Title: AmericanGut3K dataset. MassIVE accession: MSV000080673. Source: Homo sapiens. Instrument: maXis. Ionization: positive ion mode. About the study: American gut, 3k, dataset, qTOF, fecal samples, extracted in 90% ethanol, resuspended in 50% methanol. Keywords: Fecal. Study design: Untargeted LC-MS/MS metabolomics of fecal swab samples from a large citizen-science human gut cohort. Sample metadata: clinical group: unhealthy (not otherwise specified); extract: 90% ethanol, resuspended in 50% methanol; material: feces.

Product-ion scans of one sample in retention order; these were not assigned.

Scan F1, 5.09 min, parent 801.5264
371.2559: 3
391.2852: 4
406.2976: 2
411.2495: 100
412.2538: 34
413.2646: 30
414.2692: 9
429.2607: 3
797.4488: 3
799.3458: 2
799.5153: 8
801.5264: 7

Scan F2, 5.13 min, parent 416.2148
119.0850: 100
120.0890: 12
133.0672: 3
135.0802: 12
136.0830: 4
281.1371: 3

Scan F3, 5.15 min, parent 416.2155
119.0845: 100
120.0881: 11
133.0646: 2
135.0781: 15

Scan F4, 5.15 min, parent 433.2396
91.0527: 2
111.0431: 3
119.0839: 100
120.0893: 10
129.0515: 5
135.0789: 32
136.0846: 8
277.0047: 3
281.1381: 14
282.1436: 3
405.1683: 3
415.1639: 3
415.2099: 39
416.2126: 10
417.2186: 4
423.1745: 7
428.1767: 3
430.1465: 4

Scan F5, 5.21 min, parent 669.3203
87.0451: 6
115.0788: 8
137.1259: 7
323.2604: 6
335.1654: 9
353.1795: 9
353.2125: 10
355.1854: 6
357.1494: 100
358.1496: 33
375.1599: 7
489.2719: 8
571.3471: 16
587.3788: 6
622.0312: 10
661.1470: 6
666.4007: 6
669.3168: 10

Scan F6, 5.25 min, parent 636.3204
105.0730: 17
119.0860: 18
171.1146: 20
199.1506: 100
200.1463: 27
257.1885: 37
258.1909: 25
260.1725: 19
313.2749: 18
319.1953: 40
339.2530: 19
399.2179: 22
558.2948: 27
559.2719: 67
581.2579: 24
603.4178: 20
633.3808: 39
634.3357: 25

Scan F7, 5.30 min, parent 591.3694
109.0747: 5
170.1395: 6
286.1327: 6
294.1871: 6
347.2031: 5
369.2042: 5
372.1869: 7
390.7491: 5
415.2314: 5
499.7317: 5
504.4901: 6
535.2539: 6
543.0721: 6
545.3713: 11
547.3682: 5
555.4806: 6
589.3494: 29
591.3668: 100

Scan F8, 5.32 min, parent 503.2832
119.0822: 5
124.0755: 6
134.1058: 5
159.1115: 8
161.1472: 5
187.1497: 10
247.1731: 5
277.1283: 5
277.9600: 9
307.1862: 7
382.6714: 6
383.2469: 6
427.2323: 10
427.2784: 6
449.2627: 6
457.3058: 8
501.3060: 15
503.2816: 100

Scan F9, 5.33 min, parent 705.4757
135.1160: 2
147.1169: 4
149.1351: 3
161.1289: 3
163.1475: 5
195.1367: 2
215.1796: 3
229.1943: 2
243.2095: 5
247.1679: 4
321.2552: 4
339.2676: 9
340.2679: 3
355.2624: 2
357.2786: 100
358.2811: 26
359.2874: 3
375.2883: 11

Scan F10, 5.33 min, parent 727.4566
147.1192: 2
323.2533: 10
324.2589: 3
335.2189: 5
357.2788: 13
358.2785: 5
413.2650: 3
414.2759: 3
415.2820: 100
416.2816: 31
417.2850: 5
433.2916: 29
434.2939: 9
510.3140: 2
665.3109: 2
693.4858: 4
724.3376: 4
725.3391: 4

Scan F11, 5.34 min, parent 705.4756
135.1168: 4
161.1309: 3
175.1494: 4
187.1476: 4
207.1355: 3
215.1795: 3
221.1520: 3
247.1688: 3
321.2542: 3
337.2487: 5
339.2632: 5
355.2650: 10
357.2781: 100
358.2829: 26
359.2916: 3
373.2788: 4
374.2772: 3
375.2887: 7

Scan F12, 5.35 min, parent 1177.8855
195.1361: 2
215.1782: 4
339.2658: 7
357.2779: 100
358.2802: 23
359.2852: 4
375.2892: 18
376.2935: 4
767.5895: 3
783.5654: 3
785.5914: 41
786.5974: 22
787.6067: 9

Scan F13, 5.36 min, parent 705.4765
147.1151: 3
161.1314: 6
167.1068: 3
189.1635: 2
215.1793: 3
221.1517: 3
247.1703: 3
337.2522: 5
339.2688: 5
355.2614: 16
356.2660: 6
357.2781: 100
358.2821: 22
359.2825: 4
373.2738: 16
374.2747: 4
375.2883: 7
376.2914: 4

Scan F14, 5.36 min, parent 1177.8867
175.1478: 3
215.1772: 2
217.1903: 2
339.2622: 4
357.2780: 100
358.2818: 32
359.2863: 3
373.2726: 3
375.2880: 15
376.2919: 2
393.3065: 2
783.5663: 6
784.5731: 4
785.5898: 50
786.5976: 30
787.5915: 11

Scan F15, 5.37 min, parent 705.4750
161.1311: 3
181.1189: 3
195.1381: 5
215.1800: 5
247.1658: 4
261.1846: 3
321.2542: 4
337.2503: 7
338.2556: 3
339.2687: 5
355.2633: 26
356.2627: 5
357.2780: 100
358.2815: 28
359.2890: 5
373.2767: 12
374.2762: 7
375.2863: 6

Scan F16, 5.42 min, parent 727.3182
225.1630: 13
285.1844: 13
323.2641: 10
324.2614: 12
337.2404: 9
413.2674: 19
414.2714: 12
415.2881: 22
419.1679: 8
487.2474: 8
607.2783: 12
665.3019: 11
667.2991: 21
668.2911: 9
722.3195: 9
724.3118: 12
725.3345: 41
727.3160: 100

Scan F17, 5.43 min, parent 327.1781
81.0699: 11
83.0837: 6
94.0719: 5
123.1188: 4
130.0864: 6
136.9263: 6
150.1308: 6
160.0135: 6
171.0179: 6
179.0145: 5
185.0274: 7
189.1674: 7
204.0719: 5
267.1371: 5
267.1940: 4
269.1791: 6
324.1660: 6
327.1763: 100

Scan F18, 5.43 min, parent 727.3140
89.0621: 19
104.9672: 8
142.0780: 10
143.0814: 9
169.0989: 16
171.1352: 13
173.1262: 12
225.1620: 16
284.2042: 8
415.2835: 16
486.2515: 10
545.2670: 8
546.2950: 10
665.3085: 11
666.3323: 9
667.2963: 28
725.3314: 91
727.3141: 100

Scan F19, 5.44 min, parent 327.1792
81.0699: 6
95.0158: 5
95.0854: 6
107.0922: 7
123.0969: 5
149.1317: 10
177.0209: 4
181.1041: 7
207.1864: 7
265.1436: 10
270.0869: 6
325.1941: 3
327.1798: 100

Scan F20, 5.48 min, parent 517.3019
89.0612: 8
147.1229: 7
154.9347: 8
163.1391: 10
171.1445: 7
172.0075: 8
262.2545: 8
277.2112: 7
354.9498: 7
387.7815: 9
399.1440: 8
408.1565: 8
447.7540: 8
501.3008: 10
514.2846: 8
514.3514: 11
515.2863: 11
517.2981: 100

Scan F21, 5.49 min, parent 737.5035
93.0677: 8
144.0880: 7
228.1926: 13
294.8332: 9
299.2038: 14
323.2608: 16
324.0564: 8
371.1664: 16
387.1524: 14
417.2379: 8
456.7604: 8
557.3449: 7
609.0377: 9
657.3107: 11
719.3981: 8
731.3334: 7
733.4857: 8
737.5082: 100

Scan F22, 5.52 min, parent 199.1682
83.0845: 6
87.0788: 8
88.0769: 8
110.1036: 8
138.9861: 5
153.1749: 7
181.1517: 5
186.0854: 7
199.1668: 100

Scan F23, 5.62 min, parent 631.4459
89.0590: 7
133.0854: 6
177.1114: 2
199.1688: 100
200.1736: 11
613.4155: 12
614.4170: 4
631.4473: 17

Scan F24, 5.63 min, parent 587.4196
89.0585: 5
133.0840: 6
199.1685: 100
200.1720: 12
201.1749: 2
569.3897: 17
570.3932: 5
587.4213: 13

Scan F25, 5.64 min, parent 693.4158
133.0745: 22
137.0640: 23
155.0995: 26
200.1682: 41
218.0983: 22
349.1806: 28
371.1585: 100
382.2050: 25
407.1900: 22
521.2388: 24
525.3115: 26
546.2121: 22
635.3933: 89
636.2502: 36
636.4069: 30
663.1098: 23
690.4600: 24
691.4391: 53

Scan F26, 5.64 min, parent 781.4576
89.0599: 7
124.0818: 2
169.0689: 3
199.1708: 18
200.1700: 7
302.2106: 3
374.1039: 3
446.2807: 3
460.3044: 4
513.3743: 3
620.2393: 3
697.8525: 3
723.4598: 3
777.5051: 10
777.9775: 3
778.4997: 6
779.5015: 5
781.4569: 100

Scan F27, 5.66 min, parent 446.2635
173.1313: 27
199.1702: 29
200.1777: 23
249.1945: 20
277.0041: 20
358.2394: 20
369.2312: 25
383.1527: 43
385.2206: 25
401.1720: 35
402.1697: 20
403.2215: 44
417.2388: 20
419.1745: 45
437.1867: 51
444.2843: 27
444.3481: 32
446.2570: 100

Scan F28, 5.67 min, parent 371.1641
89.0577: 9
137.0985: 9
159.0835: 13
213.0865: 8
233.1913: 8
248.1504: 7
255.1357: 7
269.1609: 8
310.2636: 14
325.1176: 9
329.1926: 7
345.2027: 8
346.2113: 17
347.2151: 10
356.3523: 8
369.2281: 8
369.3455: 11
371.1615: 100

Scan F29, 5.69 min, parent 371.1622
83.0841: 6
85.1010: 5
113.0924: 8
147.1136: 7
186.0256: 5
191.0852: 5
230.0016: 6
237.0809: 6
249.1794: 6
260.1176: 8
270.9157: 7
335.3090: 7
346.2096: 14
348.2055: 9
354.3040: 6
369.2197: 7
369.2555: 6
371.1617: 100

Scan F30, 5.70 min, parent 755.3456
87.0454: 13
183.1206: 11
341.2257: 13
395.2242: 13
455.2425: 12
515.2592: 21
529.3087: 11
575.3203: 12
636.3321: 14
693.3568: 22
696.3593: 13
714.3913: 15
751.3467: 14
751.4828: 13
752.1633: 13
753.3680: 64
753.4347: 15
755.3423: 100
